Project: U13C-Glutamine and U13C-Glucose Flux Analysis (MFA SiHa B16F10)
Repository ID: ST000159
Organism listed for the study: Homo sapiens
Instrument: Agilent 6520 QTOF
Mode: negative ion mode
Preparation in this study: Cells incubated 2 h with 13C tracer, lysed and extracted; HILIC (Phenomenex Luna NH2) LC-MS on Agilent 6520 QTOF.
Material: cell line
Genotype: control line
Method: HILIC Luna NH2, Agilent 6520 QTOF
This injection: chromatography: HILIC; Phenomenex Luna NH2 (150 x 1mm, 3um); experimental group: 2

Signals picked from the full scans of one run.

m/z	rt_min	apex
310.092	21.20	1.2e3
432.263	21.20	1.1e3
449.288	21.28	1.6e3
285.045	21.28	1.2e3
432.267	21.30	1.1e3
276.931	21.31	1.1e3
330.898	21.35	1.3e3
374.856	21.35	1.2e3
310.088	21.36	1.2e3
439.874	21.41	1.6e3
521.983	21.41	1.3e3
527.002	21.43	1.2e3
432.829	21.43	1.1e3
193.053	21.43	1.1e3
168.964	21.43	1.0e3
260.920	21.46	1.3e3
390.249	21.50	1.1e3
211.915	21.51	1.2e3
309.086	21.53	1.6e3
312.981	21.53	1.1e3
364.889	21.55	1.8e3
526.996	21.55	1.1e3
271.097	21.58	1.2e3
193.050	21.61	1.1e3
348.858	21.63	1.2e3
248.972	21.66	1.4e3
519.845	21.66	1.4e3
428.837	21.68	1.2e3
595.784	21.68	1.0e3
214.914	21.70	3.2e3
374.862	21.70	1.2e3
330.847	21.73	1.1e3
416.869	21.75	1.7e3
208.072	21.75	1.2e3
550.765	21.76	1.5e3
196.992	21.76	1.1e3
254.904	21.78	2.3e3
413.874	21.78	1.8e3
264.008	21.80	1.4e3
310.092	21.80	1.2e3
254.905	21.85	2.6e3
208.934	21.85	2.3e3
275.880	21.85	1.5e3
330.845	21.85	1.1e3
193.051	21.86	1.2e3
442.866	21.86	1.2e3
415.872	21.88	2.0e3
332.872	21.88	1.2e3
492.805	21.88	1.2e3
273.883	21.90	2.5e3
339.895	21.90	1.7e3
276.880	21.90	1.5e3
198.955	21.90	1.2e3
514.946	21.90	1.1e3
314.890	21.91	1.3e3
120.035	21.91	1.3e3
596.795	21.91	1.2e3
208.069	21.91	1.0e3
307.079	21.93	1.7e3
491.800	21.93	1.5e3
499.844	21.95	1.3e3
198.952	21.98	1.3e3
275.882	22.00	2.1e3
195.031	22.00	2.1e3
308.082	22.03	2.8e3
212.913	22.03	2.1e3
434.968	22.03	1.1e3
413.855	22.05	2.4e3
255.231	22.06	1.3e3
447.269	22.06	1.0e3
233.044	22.08	1.8e3
270.931	22.08	1.8e3
253.019	22.08	1.7e3
168.963	22.10	1.1e3
176.925	22.11	3.5e3
177.037	22.13	1.3e3
264.010	22.15	1.2e3
265.005	22.15	1.1e3
198.955	22.16	1.2e3
613.783	22.16	1.0e3
211.914	22.20	1.1e3
254.957	22.23	2.2e3
159.892	22.23	1.3e3
332.879	22.23	1.2e3
157.122	22.25	1.0e3
288.908	22.26	1.2e3
475.301	22.30	1.2e3
193.053	22.30	1.1e3
734.767	22.30	1.1e3
254.908	22.33	2.4e3
270.931	22.35	1.7e3
551.804	22.35	1.1e3
276.927	22.35	1.1e3
264.007	22.36	1.3e3
330.846	22.40	1.2e3
516.807	22.40	1.1e3
208.072	22.41	1.0e3
255.231	22.43	1.2e3
428.839	22.46	1.2e3
176.980	22.48	2.0e3
596.805	22.48	1.9e3
449.290	22.48	1.6e3
314.881	22.51	1.6e3
288.910	22.51	1.2e3
193.054	22.51	1.1e3
198.906	22.51	1.0e3
434.972	22.51	1.0e3
614.783	22.53	1.0e3
330.900	22.55	1.4e3
196.991	22.55	1.2e3
351.859	22.55	1.1e3
176.926	22.60	3.5e3
348.860	22.60	1.3e3
317.892	22.60	1.3e3
198.953	22.60	1.1e3
595.785	22.61	1.7e3
516.801	22.61	1.3e3
312.985	22.63	1.5e3
340.897	22.63	1.0e3
212.916	22.65	1.7e3
307.078	22.65	1.5e3
622.821	22.65	1.4e3
254.955	22.66	1.8e3
255.234	22.66	1.0e3
264.009	22.68	1.2e3
432.264	22.68	1.0e3
459.829	22.71	1.1e3
192.070	22.73	1.3e3
176.979	22.76	2.0e3
330.850	22.76	1.2e3
253.021	22.78	1.5e3
356.995	22.78	1.5e3
310.089	22.78	1.1e3
191.018	22.80	1.1e3
216.920	22.80	1.0e3
254.959	22.81	1.7e3
233.043	22.81	1.6e3
270.934	22.81	1.3e3
276.929	22.83	1.2e3
175.956	22.83	1.0e3
413.854	22.85	2.7e3
320.886	22.88	1.1e3
314.880	22.90	1.9e3
177.035	22.90	1.3e3
374.855	22.91	1.9e3
516.804	22.91	1.5e3
254.955	22.93	2.1e3
613.784	22.93	1.2e3
433.296	22.95	1.2e3
141.016	22.95	1.1e3
502.836	22.96	1.9e3
449.290	22.98	1.6e3
330.898	22.98	1.4e3
307.079	22.98	1.4e3
561.813	23.00	1.1e3
422.863	23.00	1.1e3
428.837	23.01	1.2e3
212.915	23.08	1.6e3
260.920	23.10	2.3e3
433.292	23.11	1.6e3
319.888	23.11	1.5e3
340.892	23.11	1.3e3
330.901	23.11	1.2e3
255.230	23.11	1.0e3
176.976	23.13	1.5e3
516.815	23.13	1.2e3
621.825	23.15	1.2e3
198.954	23.15	1.2e3
376.854	23.15	1.0e3
312.986	23.16	1.4e3
276.931	23.16	1.2e3
193.053	23.18	1.2e3
614.779	23.18	1.0e3
330.846	23.20	1.4e3
492.801	23.20	1.4e3
698.756	23.20	1.1e3
433.295	23.21	1.2e3
176.896	23.23	2.8e3
604.813	23.23	1.1e3
413.859	23.25	3.3e3
176.981	23.25	2.1e3
275.104	23.25	1.3e3
254.956	23.26	2.0e3
176.927	23.28	3.1e3
260.920	23.28	2.3e3
554.817	23.28	1.7e3
544.846	23.30	1.4e3
459.830	23.30	1.4e3
177.039	23.30	1.4e3
596.813	23.31	2.6e3
317.891	23.31	1.5e3
432.828	23.31	1.4e3
376.859	23.31	1.2e3
309.087	23.31	1.1e3
168.962	23.33	1.3e3
735.769	23.35	1.0e3
276.881	23.36	1.7e3
285.098	23.38	1.2e3
193.053	23.38	1.2e3
381.908	23.38	1.1e3
